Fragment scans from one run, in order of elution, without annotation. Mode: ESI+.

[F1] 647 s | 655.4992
261.222;2.31 / 313.277;2.02 / 319.228;10.28 / 320.233;1.93 / 335.261;4.17 / 337.274;3.70 / 339.298;3.01 / 371.179;3.39 / 375.255;6.37 / 653.473;3.30 / 655.497;100.00

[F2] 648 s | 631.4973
109.104;4.14 / 261.224;7.55 / 313.281;3.13 / 317.217;3.70 / 319.230;10.39 / 335.261;6.33 / 337.275;12.72 / 338.289;3.67 / 339.294;7.65 / 353.273;5.86 / 375.257;5.43 / 615.505;6.87 / 629.480;28.32 / 631.500;100.00

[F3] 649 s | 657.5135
317.210;1.75 / 319.227;8.92 / 320.232;1.31 / 335.256;1.51 / 337.276;1.95 / 339.292;1.83 / 371.173;1.95 / 373.174;1.22 / 375.258;4.71 / 654.450;1.48 / 655.499;58.94 / 657.513;100.00

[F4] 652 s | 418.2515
122.075;3.54 / 123.082;3.18 / 125.059;2.11 / 150.069;21.68 / 151.077;100.00 / 152.081;11.72 / 153.057;3.98 / 177.094;4.80 / 191.109;19.37 / 205.124;2.55 / 416.368;29.52

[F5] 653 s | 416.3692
122.074;2.29 / 123.081;3.67 / 135.082;2.30 / 150.070;17.72 / 151.077;100.00 / 152.082;14.32 / 163.078;2.27 / 164.086;2.07 / 177.093;4.88 / 191.109;19.26 / 192.114;2.32 / 205.125;3.14 / 416.370;25.07

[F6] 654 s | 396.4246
88.078;0.97 / 144.137;0.57 / 172.171;13.23 / 173.174;0.99 / 200.204;3.34 / 201.206;0.53 / 228.235;1.92 / 256.268;1.76 / 257.269;0.62 / 284.299;4.07 / 396.425;100.00

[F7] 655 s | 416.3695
122.074;2.55 / 123.081;3.41 / 135.082;2.42 / 150.069;15.97 / 151.077;100.00 / 152.082;13.65 / 164.084;2.35 / 177.093;7.93 / 191.109;16.71 / 192.112;2.21 / 205.124;2.79 / 416.369;17.36

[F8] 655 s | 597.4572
135.122;0.73 / 149.134;0.75 / 159.119;0.84 / 261.229;0.73 / 313.278;0.65 / 595.384;5.03 / 595.477;3.76 / 597.456;100.00

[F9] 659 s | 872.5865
87.046;1.55 / 200.124;1.80 / 417.247;1.56 / 475.295;1.47 / 533.336;2.50 / 591.379;2.30 / 649.426;3.13 / 707.474;2.92 / 765.507;1.32 / 823.543;2.35 / 849.571;1.42 / 870.111;1.78 / 870.609;1.57 / 872.587;100.00

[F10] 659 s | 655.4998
317.216;17.07 / 339.286;3.87 / 653.392;7.15 / 653.468;4.37 / 655.498;100.00

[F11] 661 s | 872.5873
87.045;1.96 / 117.092;2.02 / 287.184;2.50 / 313.284;2.00 / 417.252;2.35 / 475.294;2.70 / 533.335;3.22 / 591.372;4.01 / 649.412;3.03 / 707.455;1.94 / 765.500;3.05 / 813.505;2.44 / 825.500;2.07 / 872.587;100.00

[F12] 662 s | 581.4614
282.282;7.06 / 301.219;11.60 / 303.231;5.89 / 304.268;7.39 / 306.245;3.65 / 306.285;70.31 / 307.284;13.10 / 322.276;6.50 / 324.294;13.38 / 578.525;8.65 / 579.360;39.75 / 579.535;5.80 / 581.460;100.00

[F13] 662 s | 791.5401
233.159;3.84 / 337.279;16.11 / 339.293;9.32 / 473.164;4.78 / 511.297;8.06 / 512.298;4.17 / 535.298;8.95 / 536.301;3.93 / 601.518;6.27 / 615.509;3.61 / 789.537;4.07 / 791.537;100.00

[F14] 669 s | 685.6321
105.071;12.81 / 355.307;5.91 / 384.331;70.85 / 385.334;20.28 / 386.346;100.00 / 387.350;27.47 / 401.359;26.81 / 402.357;6.65 / 403.373;20.78 / 404.373;5.99 / 513.260;10.04 / 667.631;14.48 / 668.623;9.53 / 683.448;7.28

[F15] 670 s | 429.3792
135.082;3.46 / 137.098;4.53 / 149.099;9.06 / 163.114;13.56 / 164.085;14.23 / 165.093;100.00 / 166.097;12.05 / 175.113;3.56 / 177.094;14.18 / 191.110;13.39 / 205.124;15.50 / 219.140;8.65 / 233.156;4.63 / 429.380;15.48

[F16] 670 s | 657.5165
303.237;1.23 / 319.224;1.58 / 321.244;4.14 / 322.247;0.92 / 337.276;2.38 / 339.295;0.99 / 359.258;0.67 / 375.258;1.83 / 377.273;2.10 / 654.475;0.82 / 655.503;2.76 / 657.516;100.00

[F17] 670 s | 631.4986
263.242;0.99 / 319.229;2.70 / 337.275;1.98 / 617.527;0.74 / 628.429;1.10 / 628.760;6.93 / 629.099;8.72 / 629.383;1.21 / 629.435;3.77 / 629.563;6.01 / 629.775;2.05 / 631.499;100.00

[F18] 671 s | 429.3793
137.099;6.15 / 149.098;11.71 / 163.115;12.99 / 164.085;9.98 / 165.093;100.00 / 166.096;9.58 / 175.115;4.44 / 177.093;13.89 / 187.115;4.03 / 191.109;15.19 / 205.125;17.77 / 219.142;8.73 / 233.157;3.83 / 429.378;10.44

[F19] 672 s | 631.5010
263.241;1.32 / 319.228;6.05 / 320.232;1.38 / 337.279;2.69 / 339.295;2.23 / 355.295;1.45 / 617.530;2.42 / 628.416;2.35 / 628.766;22.09 / 629.105;28.10 / 629.435;17.87 / 629.569;3.16 / 629.773;6.10 / 631.501;100.00

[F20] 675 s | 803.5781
337.276;2.24 / 338.287;1.23 / 339.292;1.92 / 521.319;7.20 / 522.317;3.49 / 523.333;9.69 / 524.338;3.35 / 637.493;4.45 / 638.493;1.87 / 661.433;0.80 / 799.496;1.33 / 800.498;2.10 / 801.582;0.86 / 803.578;100.00

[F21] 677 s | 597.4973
81.073;6.99 / 91.058;6.94 / 93.072;13.31 / 95.088;16.96 / 107.087;9.95 / 119.088;6.60 / 121.105;15.93 / 133.104;8.02 / 135.120;13.43 / 149.130;7.57 / 161.135;7.68 / 263.241;10.81 / 595.384;15.87 / 597.497;100.00

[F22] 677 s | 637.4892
95.085;4.47 / 135.114;4.26 / 339.295;11.88 / 353.272;4.72 / 637.490;100.00

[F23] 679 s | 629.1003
627.501;6.79 / 629.102;100.00

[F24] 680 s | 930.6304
87.047;2.54 / 177.126;1.68 / 417.258;1.23 / 475.297;1.72 / 533.339;2.03 / 591.378;3.40 / 592.395;1.33 / 649.418;1.29 / 707.464;2.27 / 762.523;1.82 / 765.521;1.61 / 882.604;1.27 / 928.166;1.96 / 930.630;100.00

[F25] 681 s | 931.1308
99.082;1.87 / 157.125;2.29 / 475.298;2.34 / 533.336;2.78 / 649.415;1.52 / 707.469;2.12 / 762.528;3.35 / 763.531;2.49 / 765.509;2.83 / 766.510;1.77 / 881.602;1.72 / 928.654;2.80 / 929.165;1.96 / 931.131;100.00

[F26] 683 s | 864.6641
464.316;0.75 / 465.318;1.31 / 654.614;0.79 / 662.617;1.00 / 861.625;0.81 / 864.664;100.00

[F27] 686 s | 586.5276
306.283;100.00 / 307.286;23.05 / 308.291;2.91 / 324.293;22.29 / 325.297;5.11

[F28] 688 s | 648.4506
117.094;2.40 / 380.757;1.47 / 389.259;1.61 / 467.313;1.40 / 563.386;2.32 / 632.424;1.66 / 648.450;100.00

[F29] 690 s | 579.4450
301.215;4.35 / 576.419;4.23 / 577.309;3.05 / 579.447;100.00

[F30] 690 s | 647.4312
115.965;6.00 / 117.092;3.81 / 200.125;3.41 / 409.271;5.19 / 417.254;3.41 / 438.295;4.14 / 447.300;7.02 / 467.317;7.54 / 481.316;3.98 / 505.346;4.18 / 632.101;6.61 / 632.437;6.05 / 632.757;6.37 / 647.429;100.00

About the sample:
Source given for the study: food metagenome
Instrument: maXis
Study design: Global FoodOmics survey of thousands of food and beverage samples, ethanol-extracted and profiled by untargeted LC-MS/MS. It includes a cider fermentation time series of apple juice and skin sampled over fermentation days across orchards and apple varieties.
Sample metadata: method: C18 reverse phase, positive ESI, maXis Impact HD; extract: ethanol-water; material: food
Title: GFOP - Food - Plate1-26;28
